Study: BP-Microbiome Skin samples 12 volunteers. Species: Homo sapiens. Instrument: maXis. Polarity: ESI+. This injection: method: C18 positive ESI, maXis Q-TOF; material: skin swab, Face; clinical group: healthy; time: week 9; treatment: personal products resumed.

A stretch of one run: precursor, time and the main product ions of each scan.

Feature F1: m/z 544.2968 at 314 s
strong (>30%): 95.0837 99.0417 99.0793 120.9562 125.0924 133.0991 135.1157 153.0932 155.0846 180.0385 195.1023 219.1356 231.2491 239.1481 251.1239 275.1269 276.1515 289.9229 291.2003 297.1089 326.1150 328.2005 351.1807 371.4438 421.2663 490.3582 509.3083 526.8594

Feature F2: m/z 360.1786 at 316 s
strong (>30%): 163.0751
medium (5-30%): 90.9446 105.0339 111.0456 165.0507 202.9630 209.1552 210.0474 210.1281 227.1561 229.0145 229.1529 230.0686 239.9696 309.1040 312.1592 323.1636 323.2673 324.1292 325.2468 327.1166 343.1543 343.2243 343.8580 345.1310
weak (<5%): 338.3764

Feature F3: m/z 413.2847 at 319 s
strong (>30%): 80.9471 119.0837 397.2285
medium (5-30%): 93.0727 107.0888 119.1185 127.1044 135.0812 165.0891 169.0874 205.1555 205.2010 216.9264 245.2179 251.1620 263.2377 283.1695 301.1076 307.2612 311.2856 315.1626 343.2651 351.2071 370.6974 377.2442 378.2217 411.2328 411.2852

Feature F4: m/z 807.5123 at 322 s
strong (>30%): 335.3017 393.3096
medium (5-30%): 190.1198 193.0861 195.1412 227.1322 229.1500 245.1369 259.2246 268.2653 290.2485 291.2465 304.2009 381.2237 394.3091 395.3525 399.2475 407.0748 414.2980 415.1956 416.2060 437.1910 451.2571 519.2217 637.3803 674.4252 769.4328 803.3640

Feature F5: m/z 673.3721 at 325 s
strong (>30%): 148.9872 331.1550
medium (5-30%): 166.9974 200.2027 239.1327 257.1407 290.9575 308.9628 326.1990 327.2045 328.2000 329.1938 332.1573 333.1533 347.1212 353.1355 365.1292 366.2913 367.2870 383.1434 473.1185 473.8466 491.1277 639.3137 641.3413 655.2845 656.2899 658.4098

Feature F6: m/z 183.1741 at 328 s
strong (>30%): 83.0841 84.0873 85.1003 95.0851 142.9844 156.1361 183.1776
medium (5-30%): 165.1249

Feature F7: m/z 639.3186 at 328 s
strong (>30%): 148.9866 331.1545
medium (5-30%): 107.0888 109.0645 109.0977 139.1055 153.0908 163.1130 199.1491 200.1438 210.1974 221.1414 259.1767 289.2093 295.2173 309.2215 312.1138 315.6710 326.1975 332.1556 362.2378 375.1544 590.3763 622.4825 636.3815 636.4574 637.4031 637.4327

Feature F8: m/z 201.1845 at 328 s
strong (>30%): 135.0974 141.9665 158.9607 163.1434 177.9826 182.9578 201.1814

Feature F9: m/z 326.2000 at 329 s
strong (>30%): 183.1736 184.1784 326.1975
medium (5-30%): 95.0857 107.0538 134.1033 144.0357 145.0336 165.1299 165.1711 171.0967 176.1151 193.1607 201.1836 213.1619 217.1978 219.2034 246.7424 267.2262 268.2650 291.1938 293.2156 308.2206 308.2625 309.1880 309.2265 324.1652 324.2618

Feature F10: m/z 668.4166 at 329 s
strong (>30%): 326.2004
medium (5-30%): 183.1789 327.2017 328.2014 655.2933
weak (<5%): 121.1032 144.0341 157.0840 166.9743 187.0813 245.1462 253.9641 259.9741 275.0329 283.1928 293.2156 303.2015 308.9719 309.1771 324.1759 326.9701 331.1480 351.1884 368.1297 418.2607 491.1292 598.3680 666.4213

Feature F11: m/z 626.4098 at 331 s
strong (>30%): 326.2007
medium (5-30%): 123.0770 144.0370 165.0891 183.1676 238.1563 239.1298 239.1944 255.0987 257.2027 261.1744 278.1474 289.1924 290.8242 327.0457 327.2040 333.1641 337.2368 341.1322 343.2222 343.2651 365.1347 383.1420 387.7256 401.2721 480.2426 605.4009 621.9421

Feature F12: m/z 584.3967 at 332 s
strong (>30%): 284.1918 285.1911 301.2159
medium (5-30%): 93.0728 127.1134 151.1149 154.9363 156.1114 172.9428 195.0997 219.1006 229.1562 267.1582 286.2623 287.0095 288.1928 302.2161 305.1746 342.1980 369.2484 417.1762 485.2570 531.2679 533.3777 551.3219 558.8337 568.3289 581.3164

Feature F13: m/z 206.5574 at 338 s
strong (>30%): 121.1022 122.1027 187.1328 194.0651 195.0467 197.0135 204.0577
medium (5-30%): 105.0312

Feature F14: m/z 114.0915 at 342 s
strong (>30%): 114.0913
medium (5-30%): 82.5378

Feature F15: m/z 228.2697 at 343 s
strong (>30%): 109.1019 116.9523 120.0860 127.1358 135.1205 149.0569 170.9538 174.1054 187.1630 193.1277 194.1318 209.1555 209.9670
medium (5-30%): 193.1636

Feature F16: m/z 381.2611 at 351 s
strong (>30%): 107.0826 114.0913 115.1095 230.1593 232.2329 283.2304 320.2961 347.2285 363.1768
medium (5-30%): 101.9473 116.0296 141.1670 158.9683 160.9898 180.9761 189.1618 240.7774 241.1816 283.2766 283.3469 284.2360 321.1444 335.9858 349.2057 363.2526 364.1857 364.2801 379.2393

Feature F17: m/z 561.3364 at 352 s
strong (>30%): 118.0837 205.0559 225.1862 227.1264 228.1642 233.0698 320.2474 335.2248 335.2539 365.1002 383.0972 413.2471 467.3098 489.2679 491.1472 559.3226 561.3364
medium (5-30%): 129.0889 184.8179 227.1654 279.2393 324.6882 353.2556 419.2374 426.3086 443.2614 459.2912 524.3535

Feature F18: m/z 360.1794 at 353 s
strong (>30%): 107.0765 125.0308 149.0497 163.0738 211.0804 226.1089 250.0826 277.2166 283.2284 294.1834 294.2345 341.2572
medium (5-30%): 95.0490 163.1131 165.1454 177.1589 187.0461 241.2403 255.0235 258.9752 261.2387 275.1536 279.1396 281.1494 292.1581 323.1533 324.1260 337.7372

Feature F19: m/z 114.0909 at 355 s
strong (>30%): 113.0633 114.0916
medium (5-30%): 114.5292

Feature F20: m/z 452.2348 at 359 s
strong (>30%): 371.2769 372.2812
medium (5-30%): 133.0878 155.0229 177.0900 194.1263 239.0776 268.2869 293.2124 307.0980 373.2815 374.0580 414.2862 436.1830 450.2804 452.2402
weak (<5%): 97.0635 123.1088 140.0638 141.0702 177.0213 216.0714 259.1672 287.1927 368.0765 372.3318 381.2939 397.3197

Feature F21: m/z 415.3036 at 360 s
strong (>30%): 118.0923 211.9303 307.1572 355.2047 396.2861 415.3011
medium (5-30%): 91.0528 179.1036 232.9272 233.0758 242.9291 258.2016 264.1998 265.2025 278.8939 289.1350 297.1469 336.3212 355.1480 357.1669 374.1079 377.2829 381.2511 397.2603 413.2348 413.3156
weak (<5%): 252.8756 375.8556

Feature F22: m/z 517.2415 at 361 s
strong (>30%): 517.2427
medium (5-30%): 133.0854 153.0884 159.1212 169.1546 186.9889 187.0868 239.0530 255.1091 306.1719 322.1640 349.2130 378.3067 397.2860 399.2039 399.2596 417.1516 427.1954 437.3420 438.3880 439.3023 439.3689 459.2507 485.3706 501.3054 507.5023 515.2117 515.3471

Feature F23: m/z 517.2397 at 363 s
strong (>30%): 89.0587 104.1038 123.0514 174.0791 177.1191 199.2027 203.1019 240.9315 249.1433 263.2344 283.1726 292.8787 313.7032 357.9298 397.2798 398.3028 413.2871 413.9866 415.0996 435.2865 437.3508 438.3444 450.2780 459.2397 489.4829 507.5022 515.2974 517.2416

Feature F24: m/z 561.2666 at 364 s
strong (>30%): 561.2692
medium (5-30%): 115.0830 134.0872 165.1224 186.9156 201.1604 239.0838 243.1243 257.1931 283.1762 290.1364 291.1939 293.1409 340.9194 382.2610 399.2455 427.2982 441.3148 442.3075 442.3368 457.2782 461.2786 475.2069 479.2761 481.3088 482.3186 482.3901 559.3271

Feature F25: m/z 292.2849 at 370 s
strong (>30%): 107.0717 170.1100 220.2111 237.2184 255.2309 256.2303 275.2558
medium (5-30%): 165.8102 174.1447 187.0976 198.1967 264.0672 274.2225 276.2595

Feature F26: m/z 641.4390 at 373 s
strong (>30%): 109.0666 109.0977 137.1315 163.1079 173.0943 175.1509 203.1104 205.1270 265.1894 271.2220 280.1700 281.2258 288.9254 313.1506 319.1666 386.1222 441.2585 443.2861 449.3084 497.3119 505.1851 579.4134 603.3871 605.4135 623.4185 625.3823 627.4052 641.4460

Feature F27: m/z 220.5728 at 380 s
strong (>30%): 105.0341 215.0271
medium (5-30%): 161.0958 163.0775 165.0151 197.0147 209.0620
weak (<5%): 151.0537

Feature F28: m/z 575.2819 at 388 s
strong (>30%): 575.2825
medium (5-30%): 93.0727 125.1019 127.1155 129.0956 140.0685 205.0843 240.1360 257.9683 279.1519 279.8441 289.9163 292.2021 293.2054 295.1831 319.2128 324.2583 327.1859 350.1014 407.2715 427.3228 451.2910 455.3307 461.2784 473.3148 520.3276 539.3903 572.4400

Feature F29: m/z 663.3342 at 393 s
strong (>30%): 663.3357
medium (5-30%): 85.1021 152.0865 199.0989 227.1293 238.0980 247.2017 269.1992 279.2126 297.2119 313.2738 316.8659 320.1974 337.2367 349.2306 365.1509 369.2444 390.2622 393.2787 426.2427 463.4327 483.3660 532.1385 543.3704 543.4144 583.4413 645.5470 660.2366

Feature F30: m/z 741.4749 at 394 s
strong (>30%): 177.1111 627.4772 644.4945
medium (5-30%): 120.0880 132.0691 133.0854 166.0842 169.1210 271.2448 360.1861 373.1970 395.2102 397.2441 404.2761 413.2022 468.1735 483.3745 521.2167 561.0017 569.2908 583.5707 595.1385 645.5048 679.3749 696.3558 724.3400 725.3943 739.4088

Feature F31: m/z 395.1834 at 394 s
strong (>30%): 227.2053 309.2784 395.1853
medium (5-30%): 78.0755 105.0659 119.0815 173.1283 176.0650 211.1553 222.9928 229.1981 231.0860 280.1933 294.8450 295.0293 337.1125 338.0475 354.1862 375.2390 377.2865 379.3010 392.3699 393.2214 393.2923
weak (<5%): 322.2995 327.2038 389.3476

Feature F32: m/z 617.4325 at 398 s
strong (>30%): 89.0644 121.0988 133.0854 146.0913 159.1362 175.0930 186.1255 196.9700 243.1180 262.1776 294.2207 300.7386 317.1456 320.7562 337.2426 407.1672 421.7401 423.8124 489.1532 524.8176 566.7704 603.7242 604.7309 608.9129 609.9255 614.4637 615.9084 617.4368

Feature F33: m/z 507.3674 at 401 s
strong (>30%): 87.0478 89.0594 111.1231 124.0820 129.0819 133.0868 155.1019 161.1410 177.1104 208.1416 210.1194 217.1420 221.1371 232.1248 239.1500 243.1471 252.1740 291.7332 301.2777 314.7496 335.2607 338.2375 351.2403 362.7447 498.8498 499.3550 499.8475 501.3286

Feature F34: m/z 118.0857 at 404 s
strong (>30%): 118.0858
medium (5-30%): 113.1927

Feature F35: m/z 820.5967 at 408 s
strong (>30%): 89.0569 133.0891 177.1132 820.5984
medium (5-30%): 89.0700 113.1335 131.0704 133.1176 134.0964 151.1686 170.1942 205.1413 210.0793 213.2208 277.1404 301.1870 332.9646 349.1946 378.2334 399.3034 418.2447 449.3296 475.2935 529.2993 752.4286 759.4684 763.3137 803.5520

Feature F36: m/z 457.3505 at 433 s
strong (>30%): 457.3482
medium (5-30%): 86.0990 114.0870 133.1038 135.1181 137.1476 139.1149 184.0753 199.1494 221.1384 230.0748 249.1433 250.1862 257.1516 271.2268 283.0523 308.2450 325.2900 352.3591 361.3282 374.1577 387.1855 397.1971 407.1912 409.1753 439.3814 455.3288 455.4179

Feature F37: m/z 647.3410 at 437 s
strong (>30%): 647.3402
medium (5-30%): 527.3883
weak (<5%): 124.0813 145.0505 157.1015 239.0790 271.2549 283.1194 283.2733 289.0945 302.8661 317.1351 347.2587 351.2371 358.1445 381.1969 382.9532 391.2721 394.2271 410.2862 439.3775 483.3598 514.9955 528.3903 559.8963 622.4234 626.3476 635.7509

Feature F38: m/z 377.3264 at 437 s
strong (>30%): 90.0616 99.1131 99.1329 107.0847 133.0862 195.1214 220.9406 226.9497 255.2311 295.1935 331.7651 333.3385 359.8357 363.3095 366.2140
medium (5-30%): 174.9012 239.0869 272.8090 347.8698 359.2137 361.2512 374.7196 375.7516

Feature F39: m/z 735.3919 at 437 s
strong (>30%): 735.3919
medium (5-30%): 615.4410 617.4412 634.4673
weak (<5%): 133.0809 164.9232 223.1445 230.1051 259.0072 271.1534 281.2494 287.1442 288.1455 295.1559 299.0588 311.2927 367.2914 377.2614 391.2449 395.3173 527.3849 579.8172 581.0720 601.1825 616.4404 633.4923 656.5012 733.6422

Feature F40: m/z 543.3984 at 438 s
strong (>30%): 89.0573 117.0879 133.0870 166.0896 168.1042 177.1129 197.2244 209.1125 211.1268 232.1332 243.1485 252.1664 255.1286 285.2834 328.2553 330.3042 350.2806 395.2386 437.2809 447.3309 525.4214 534.8866 535.0094 535.3807 535.8926 536.3647 537.3763 543.4031

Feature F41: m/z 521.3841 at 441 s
strong (>30%): 87.0461 89.0563 146.0962 198.1325 216.9256 231.1920 241.2465 243.1554 253.9802 254.1544 264.1999 275.2475 285.2829 305.7444 328.2657 337.2771 352.7588 374.1234 403.6931 406.2614 414.7565 414.8691 453.2234 477.8498 504.3483 512.9989 513.3701 521.3833

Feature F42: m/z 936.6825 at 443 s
strong (>30%): 936.6853
medium (5-30%): 89.0625 133.0841 141.1623 177.1059 193.1221 221.1414 287.1946 296.8694 307.1711 311.2996 321.1693 344.1792 360.1863 463.2360 465.3221 501.3322 522.4113 532.9553 540.3743 545.3859 573.1348 633.4420 694.5004 835.2275 883.1204 921.6052 933.5164

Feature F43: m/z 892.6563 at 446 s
strong (>30%): 89.0626 133.0872 177.1105 215.0325 269.1571 299.1964 503.1948 616.4764 841.5828 892.6553
medium (5-30%): 113.0596 127.1493 198.0234 222.1360 297.1916 311.2998 323.1999 330.2245 391.2725 395.1553 403.2499 423.2073 435.3160 439.2068 615.4745 697.4481 890.6039 890.8116

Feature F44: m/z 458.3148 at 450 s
strong (>30%): 151.0976 361.3292
medium (5-30%): 89.0579 114.0933 125.0952 133.0844 135.1180 147.1142 149.0932 150.1387 155.1812 177.1163 187.0703 211.2436 226.9494 233.0513 257.1929 285.2168 315.2577 327.2504 340.2110 341.0659 352.2992 378.3628 438.3400 443.1938 447.3424 456.4026

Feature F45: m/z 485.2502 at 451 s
strong (>30%): 485.2487
medium (5-30%): 89.0606 91.0698 110.0674 111.1190 133.0831 134.0895 140.0708 143.0724 169.1262 194.1262 195.1245 252.8786 353.2814 366.3088 369.2290 385.3218 405.3371 406.3492 413.3154 423.4686 449.3210 466.2700 475.8526 482.3926 483.1657 483.3099 483.3755

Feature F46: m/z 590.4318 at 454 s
strong (>30%): 510.4207 590.4323
medium (5-30%): 85.0984 89.0643 165.1299 183.0626 183.1029 224.2294 238.0795 247.1704 262.2001 273.1931 283.2643 284.2676 293.0590 312.2577 317.1560 359.1870 371.2563 426.9323 459.3163 493.4050 510.4502 529.2791 552.4509 582.6778 587.4747 588.4456

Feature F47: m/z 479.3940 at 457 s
strong (>30%): 76.0374 89.0795 133.0847 140.0686 153.1278 155.1764 166.0792 175.0748 175.1022 178.1207 229.1683 283.1754 284.1741 284.2757 301.2941 325.2186 336.3395 337.2662 339.3027 383.3191 391.3393 399.1248 438.8527 443.0815 443.3628 454.8712 461.3613 479.3996

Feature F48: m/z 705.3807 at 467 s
strong (>30%): 705.3824
medium (5-30%): 117.0855 139.0750 166.0868 194.1290 226.9526 342.2750 349.1573 360.1787 383.2137 413.2104 493.3787 505.3460 509.3266 542.1732 546.4726 566.2310 569.8223 585.4194 593.8349 602.1573 602.4647 625.4697 635.4547 653.3792 656.3654 685.0242 703.4737

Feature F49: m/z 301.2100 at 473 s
strong (>30%): 246.2773 267.2165 301.2129
medium (5-30%): 129.0887 161.1285 163.1510 207.1562 214.1178 257.2472 258.2046 258.2493 259.2598 267.1580 283.1770 290.7393 299.2992

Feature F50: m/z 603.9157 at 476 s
strong (>30%): 97.1182 113.1355 124.0789 133.0899 139.0749 155.1068 159.0984 177.1089 199.1212 236.9856 239.1319 276.1515 287.1841 287.6931 313.3228 317.7013 328.2364 351.2849 407.8209 450.2650 490.3846 592.9294 593.4166 593.9191 595.3959 601.4367 601.5129 603.9141

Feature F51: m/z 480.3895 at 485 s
strong (>30%): 89.0606 101.0840 113.1293 133.0833 151.0976 165.0201 177.1587 187.0922 194.9247 221.1355 229.0658 271.0975 283.2463 292.9910 320.8629 327.2326 343.3129 381.3272 395.2221 433.2483 439.3272 460.3736 463.3818 464.4004 468.0747 478.3928 478.4537 480.3939
